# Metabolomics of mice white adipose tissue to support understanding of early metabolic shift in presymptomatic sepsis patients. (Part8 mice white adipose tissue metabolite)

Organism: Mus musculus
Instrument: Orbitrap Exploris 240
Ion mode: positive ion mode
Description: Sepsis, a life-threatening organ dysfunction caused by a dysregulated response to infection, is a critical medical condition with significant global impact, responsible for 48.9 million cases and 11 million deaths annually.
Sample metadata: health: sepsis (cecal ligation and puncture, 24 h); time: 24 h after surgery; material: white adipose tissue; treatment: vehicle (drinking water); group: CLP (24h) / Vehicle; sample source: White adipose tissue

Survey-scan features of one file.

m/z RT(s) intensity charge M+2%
95.085 445 9.5e5 - -
350.181 447 1.8e6 - -
778.073 447 1.6e6 - -
355.137 447 9.9e5 - -
728.405 447 2.1e6 - -
728.807 447 1.7e6 - -
875.205 447 1.3e6 - -
875.331 447 1.2e6 - -
778.185 447 1.1e6 - -
777.962 447 1.0e6 3 -
700.266 447 9.6e5 - -
728.606 448 2.3e6 - -
729.006 448 9.8e5 - -
607.172 448 9.7e5 3 -
910.506 448 9.0e5 - -
309.227 449 1.6e6 - -
771.036 450 5.2e7 1 -
770.836 450 4.8e7 1 -
642.698 450 4.2e7 - -
771.236 450 4.1e7 - -
642.531 450 3.5e7 3 -
771.437 450 2.6e7 - -
770.635 450 2.1e7 1 -
643.032 450 1.9e7 - -
642.364 450 1.6e7 1 -
963.543 450 5.3e6 - -
963.293 450 4.6e6 2 -
775.433 450 4.2e6 - -
775.232 450 3.6e6 1 -
646.362 450 3.3e6 - -
775.633 450 3.1e6 - -
646.194 450 2.5e6 3 -
551.028 450 2.3e6 - -
85.672 450 2.2e6 - -
651.684 450 2.1e6 3 -
85.649 450 2.0e6 - -
964.045 450 2.0e6 - -
775.834 450 1.9e6 - -
651.517 450 1.9e6 3 -
963.041 450 1.8e6 - -
551.171 450 1.8e6 - -
782.020 450 1.8e6 - -
71.412 450 1.8e6 - -
550.885 450 1.8e6 - -
781.820 450 1.8e6 - -
85.694 450 1.8e6 - -
781.620 450 1.7e6 - -
775.032 450 1.6e6 1 -
71.393 450 1.5e6 - -
646.696 450 1.4e6 - -
71.430 450 1.4e6 - -
781.419 450 1.2e6 1 -
187.126 453 9.8e6 1 -
212.164 454 1.2e6 - -
214.090 455 6.7e6 1 -
158.027 455 1.5e6 - -
236.072 455 1.4e6 - -
364.197 456 7.8e6 1 -
369.152 456 3.4e6 - -
287.149 456 2.2e6 - -
214.180 456 1.9e6 - -
347.170 456 1.1e6 - -
207.138 457 1.3e6 - -
203.128 457 1.4e6 - -
221.117 457 9.8e5 - -
216.196 457 8.7e5 - -
181.122 458 9.7e5 - -
505.317 459 9.2e5 2 -
483.304 459 8.8e5 - -
246.243 459 6.2e6 1 -
381.254 459 1.2e6 - -
683.545 460 2.5e6 3 -
87.044 460 2.4e6 - -
683.378 460 2.2e6 3 -
223.133 460 2.0e6 - -
820.053 460 1.9e6 - -
820.253 460 1.8e6 - -
819.852 460 1.7e6 - -
205.143 460 1.4e6 - -
205.122 460 1.1e6 - -
683.211 460 1.0e6 - -
820.454 460 9.4e5 - -
332.161 461 2.6e6 - -
257.222 461 1.3e6 - -
384.296 461 1.0e6 - -
163.075 461 8.6e5 - -
87.080 463 1.3e7 - -
259.238 463 1.7e6 - -
217.122 463 2.0e6 - -
257.115 463 9.1e5 - -
226.180 464 1.3e7 1 -
244.191 464 5.0e6 - -
251.128 464 2.3e6 1 -
233.117 464 2.2e6 1 -
266.173 464 2.0e6 - -
299.062 465 1.5e6 - -
495.224 465 1.3e6 - -
378.212 465 1.1e6 - -
228.196 466 7.4e7 1 1
250.178 466 2.6e7 1 -
163.112 466 2.4e7 1 -
282.204 466 1.9e7 1 -
211.169 466 6.3e6 1 -
193.159 466 6.2e6 1 -
135.080 466 4.2e6 - -
175.148 466 3.5e6 1 -
229.180 466 2.7e6 - -
266.152 466 2.5e6 1 -
107.049 466 2.3e6 - -
149.023 466 1.7e6 - -
202.078 466 1.5e6 - -
298.178 466 1.4e6 - -
243.195 466 1.4e6 - -
177.055 466 1.1e6 - -
227.212 466 9.5e5 - -
242.211 466 8.6e5 - -
109.101 467 1.4e6 - -
821.669 467 9.1e5 - -
87.080 467 2.0e7 - -
249.148 469 3.6e6 1 -
223.064 470 2.7e7 - -
87.080 470 2.3e7 - -
263.056 470 3.8e6 - -
224.063 470 3.4e6 - -
225.061 470 2.8e6 - -
235.133 470 2.5e6 1 -
448.218 470 2.0e6 - -
225.043 470 1.0e6 - -
265.104 471 1.0e6 - -
158.154 472 5.0e6 1 -
327.008 473 1.7e7 1 97
331.002 473 5.7e6 1 8
251.000 473 5.4e6 1 65
174.992 473 1.4e6 - -
534.254 474 1.0e6 - -
393.286 475 1.1e7 1 3
72.081 475 5.4e6 - -
376.260 475 3.8e6 1 -
87.080 476 2.6e7 - -
87.080 477 2.7e7 - -
225.149 478 2.5e6 1 -
83.086 479 5.1e6 1 -
239.162 479 5.0e6 1 -
199.169 479 4.5e6 1 -
81.070 479 1.2e6 - -
139.148 479 1.2e6 - -
338.342 480 9.6e6 1 3
209.154 480 1.4e6 1 -
360.324 481 2.7e6 1 -
225.196 481 1.3e6 - -
371.240 481 1.1e6 1 -
274.274 482 3.3e7 1 1
288.290 484 1.0e6 1 -
415.211 485 1.8e7 1 5
432.238 485 1.0e7 1 4
302.269 485 1.1e6 - -
616.177 486 3.3e6 1 10
219.138 486 1.9e6 1 -
249.206 486 1.5e6 1 -
87.080 486 2.9e7 - -
73.065 486 8.1e6 - -
287.269 488 1.0e7 1 2
231.159 488 3.0e6 1 -
171.102 488 2.0e6 - -
288.290 489 3.7e6 1 -
227.164 489 2.2e6 1 -
209.154 489 1.6e6 1 -
191.143 490 4.4e6 1 -
256.227 490 2.8e6 1 -
221.117 490 1.3e6 - -
278.209 490 1.3e6 1 -
277.180 490 1.0e6 1 -
290.269 490 1.0e6 - -
101.096 490 5.9e6 - -
172.170 490 2.4e6 1 -
251.070 493 3.2e6 1 -
279.102 494 1.4e7 1 2
347.125 494 1.2e6 1 -
239.162 496 8.9e5 1 -
101.096 496 6.2e6 - -
325.143 496 5.3e6 1 -
579.361 496 1.5e6 2 -
223.064 497 6.8e6 - -
297.082 497 3.1e6 - -
513.322 497 1.5e6 2 -
491.309 497 1.2e6 - -
315.093 497 1.2e6 - -
469.296 497 9.5e5 2 -
535.837 497 9.4e5 - -
224.062 497 9.0e5 - -
288.290 498 1.6e6 1 -
288.253 498 9.9e5 - -
87.080 499 2.5e7 - -
667.414 499 8.6e5 2 -
623.388 500 1.8e6 2 -
645.401 500 1.3e6 2 -
557.348 501 3.1e6 2 -
579.361 501 2.7e6 2 -
601.374 501 2.3e6 2 -
249.183 501 1.4e6 1 -
191.179 501 1.3e6 1 -
209.190 501 1.2e6 1 -
535.335 501 3.2e6 2 -
513.322 501 3.1e6 2 -
327.078 501 2.6e6 1 -
491.309 502 2.7e6 2 -
469.296 502 2.6e6 2 -
447.283 502 2.1e6 2 -
294.206 502 1.1e6 1 -
744.453 503 2.0e6 1 12
788.479 503 1.5e6 1 -
231.159 503 1.4e6 1 -
425.270 503 1.2e6 2 -
832.506 503 1.2e6 1 14
700.427 503 2.1e6 1 9
656.401 503 2.0e6 1 -
612.374 503 1.8e6 1 -
568.348 503 1.3e6 1 -
524.322 503 9.4e5 1 -
309.206 504 1.9e6 1 -
345.275 505 3.1e6 1 -
239.164 507 1.8e6 1 -
324.274 509 3.1e6 1 -
291.195 509 1.1e6 1 -
343.296 510 3.4e6 1 -
299.162 511 3.5e6 1 -
161.096 511 3.2e6 1 -
277.180 511 2.9e6 1 -
203.107 511 1.9e6 1 -
221.117 511 1.3e6 1 -
354.285 512 2.2e6 1 -
235.169 517 1.2e6 1 -
302.305 518 4.2e6 1 -
245.175 520 6.3e6 1 -
115.039 520 4.7e6 1 -
171.102 520 3.1e6 1 -
189.073 523 1.3e6 - -
249.185 527 3.3e6 1 -
91.737 528 1.2e6 - -
444.362 528 1.2e6 1 -
842.659 529 1.8e8 1 17
377.299 529 4.1e7 1 5
87.080 529 2.9e7 - -
847.614 529 2.5e7 1 17
435.302 529 1.2e7 1 5
395.309 529 9.0e6 1 5
358.282 529 8.2e6 - -
93.630 529 8.1e6 - -
73.065 529 7.7e6 - -
540.269 529 2.5e6 1 10
879.551 529 2.2e6 1 37
467.239 529 2.0e6 1 -
93.853 529 1.2e6 - -
451.276 529 9.7e5 1 -
91.849 529 9.5e5 - -
430.346 529 3.8e8 1 4
825.632 529 4.8e7 1 18
359.288 529 1.2e7 1 4
101.096 529 5.7e6 - -
93.741 529 4.3e6 - -
202.078 529 3.6e6 1 -
429.340 529 3.3e6 - -
841.653 529 3.3e6 - -
376.293 529 2.2e6 - -
863.586 529 1.9e6 1 26
315.300 529 1.6e6 1 -
203.086 529 1.5e6 - -
93.628 529 1.3e6 - -
824.627 529 1.1e6 - -
213.148 529 9.2e5 - -
87.080 530 3.0e7 - -
783.553 530 1.9e6 - -
778.597 530 1.1e6 - -
371.240 531 1.5e7 1 3
331.248 531 1.2e7 1 -
257.211 531 1.1e6 - -
366.285 531 8.9e5 - -
313.143 532 7.8e6 1 -
149.023 532 6.7e6 1 -
205.086 532 5.5e6 1 -
91.054 532 3.8e6 1 -
335.125 532 1.3e6 1 -
310.310 532 1.3e6 1 -
163.039 532 1.6e6 - -
279.159 533 6.4e6 1 -
244.227 533 6.1e6 1 -
266.209 533 1.2e6 1 -
259.190 536 4.9e6 1 -
361.222 536 2.0e6 1 -
383.204 536 9.0e5 - -
87.080 536 2.6e7 - -
389.112 536 3.2e6 1 18
297.082 536 2.8e6 - -
222.183 536 1.3e6 1 -
223.064 536 1.2e6 - -
200.201 537 1.1e7 1 -
149.023 538 1.6e7 1 -
279.159 539 1.4e7 1 2
205.086 539 1.3e7 1 -
163.039 539 4.0e6 1 -
301.141 539 3.0e6 1 -
185.117 540 2.3e6 1 -
87.080 542 2.7e7 - -
271.227 543 1.5e6 1 -
297.204 544 2.8e6 1 -
257.211 544 4.2e6 1 -
191.086 544 3.0e6 1 -
233.190 544 1.8e6 1 -
349.258 545 1.5e7 1 3
366.285 545 1.1e7 1 3
72.081 545 5.7e6 - -
371.240 546 7.1e7 1 3
331.248 546 4.3e7 1 2
387.214 546 4.0e6 1 6
380.301 546 2.5e6 1 -
200.201 548 1.3e6 1 -
416.367 549 3.1e6 1 4
440.268 552 2.6e6 1 4
336.311 552 2.2e6 1 -
443.205 552 2.2e6 1 -
421.223 552 1.3e6 1 -
416.268 552 1.1e6 1 -
319.284 552 9.1e5 1 -
291.253 553 1.2e6 1 -
273.185 554 1.5e6 1 -
394.280 556 1.3e6 1 -
297.204 556 4.6e7 1 2
257.211 556 2.8e7 1 1
87.080 556 2.7e7 - -
275.222 556 2.1e7 1 2
73.065 556 7.3e6 - -
399.235 556 3.8e6 1 4
571.418 556 2.5e6 1 -
183.174 556 2.3e6 1 -
313.178 556 2.3e6 1 6
359.243 556 2.1e6 1 -
292.248 556 1.4e6 - -
460.294 557 3.3e6 1 -
380.337 557 3.2e6 1 -
487.231 557 1.2e6 1 -
465.249 557 1.1e6 1 -
251.201 558 3.8e6 1 -
268.227 558 1.1e6 1 -
191.179 558 9.4e5 - -
87.080 559 2.6e7 - -
424.363 561 4.2e6 1 5
504.320 561 3.3e6 1 4
427.267 565 2.7e6 1 -
341.305 565 2.4e6 1 -
422.311 565 1.9e6 1 -
359.316 566 7.8e6 1 3
468.389 566 4.1e6 1 5
548.346 566 1.5e6 1 -
397.271 566 1.1e6 1 -
381.298 567 1.1e7 1 3
376.342 567 2.5e6 1 -
371.327 567 1.2e6 1 -
512.416 570 2.4e6 1 -
631.393 570 1.3e6 2 -
592.373 570 1.2e6 1 -
87.080 571 2.7e7 - -
609.380 571 1.7e6 2 -
587.366 572 2.0e6 2 -
258.243 572 1.1e6 1 -
565.353 573 2.2e6 2 -
247.227 573 3.4e6 1 -
403.233 573 2.3e6 1 -
556.442 573 1.3e6 1 -
107.070 573 1.1e6 - -
329.160 573 9.2e5 - -
425.215 573 9.0e5 1 -
636.399 573 9.0e5 1 -
543.340 574 2.7e6 2 -
521.327 575 2.6e6 2 -
499.314 575 2.4e6 2 -
291.253 575 1.5e6 1 -
87.080 576 2.7e7 - -
477.301 577 1.9e6 2 -
285.206 577 1.4e6 1 -
325.199 578 1.9e6 1 -
455.288 578 1.1e6 2 -
848.516 579 1.1e6 1 16
427.267 580 2.7e6 1 -
804.489 580 1.5e6 1 15
422.311 580 1.3e6 1 -
405.285 580 9.3e5 1 -
760.463 580 1.3e6 1 16
287.222 581 2.0e7 1 2
245.175 581 5.9e6 1 -
309.204 581 2.0e6 1 -
217.143 581 1.8e6 1 -
203.128 581 1.7e6 1 -
716.437 581 1.4e6 1 13
185.117 581 9.9e5 1 -
672.411 582 9.3e5 1 -
97.076 583 1.2e6 - -
199.169 584 2.1e7 1 1
111.117 584 1.0e7 1 -
304.248 584 7.1e6 1 2
73.065 585 6.4e6 - -
